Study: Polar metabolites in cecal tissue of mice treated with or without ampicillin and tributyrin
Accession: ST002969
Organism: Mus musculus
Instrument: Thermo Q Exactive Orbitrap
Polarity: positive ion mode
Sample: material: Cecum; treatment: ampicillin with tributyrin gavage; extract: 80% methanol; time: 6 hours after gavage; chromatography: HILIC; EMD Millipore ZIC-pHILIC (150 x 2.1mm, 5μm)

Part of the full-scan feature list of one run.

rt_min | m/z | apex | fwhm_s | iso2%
15.69 | 557.148 | 3.2e5 | 17 | -
15.69 | 511.097 | 1.1e5 | 15 | -
15.69 | 508.180 | 6.4e4 | 19 | -
15.69 | 442.191 | 6.3e4 | 23 | -
15.72 | 176.055 | 6.0e5 | 13 | -
15.72 | 158.045 | 1.8e5 | 17 | -
15.72 | 289.151 | 1.4e5 | 17 | -
15.72 | 280.103 | 1.0e5 | 15 | -
15.72 | 70.065 | 9.5e4 | 177 | -
15.72 | 260.155 | 8.2e4 | 22 | -
15.72 | 195.088 | 8.1e4 | 163 | -
15.72 | 261.145 | 8.1e4 | 22 | -
15.72 | 304.150 | 7.3e4 | 11 | -
15.75 | 232.141 | 4.7e5 | 21 | -
15.75 | 306.058 | 1.4e5 | 13 | -
15.75 | 249.108 | 1.0e5 | 17 | -
15.75 | 247.129 | 1.0e5 | 15 | -
15.75 | 247.093 | 9.5e4 | 21 | -
15.75 | 251.150 | 8.0e4 | 19 | -
15.75 | 265.073 | 7.6e4 | 47 | -
15.75 | 178.071 | 6.2e4 | 13 | -
15.76 | 536.219 | 2.3e5 | 21 | -
15.76 | 454.150 | 1.8e5 | 17 | -
15.76 | 448.205 | 7.2e4 | 17 | -
15.78 | 272.088 | 1.8e5 | 17 | -
15.78 | 328.125 | 7.2e4 | 15 | -
15.79 | 457.167 | 5.8e5 | 19 | 4
15.79 | 705.185 | 2.8e5 | 21 | -
15.79 | 684.256 | 2.7e5 | 23 | 11
15.79 | 439.157 | 1.1e5 | 21 | -
15.81 | 332.156 | 6.3e5 | 17 | -
15.81 | 282.099 | 1.0e5 | 41 | -
15.85 | 98.984 | 6.5e5 | 15 | -
15.85 | 249.054 | 3.7e5 | 17 | -
15.85 | 195.003 | 3.3e5 | 13 | -
15.85 | 275.135 | 2.7e5 | 19 | -
15.85 | 140.011 | 1.3e5 | 14 | -
15.85 | 190.048 | 1.2e5 | 12 | -
15.85 | 210.977 | 9.4e4 | 12 | -
15.85 | 302.064 | 8.8e4 | 15 | -
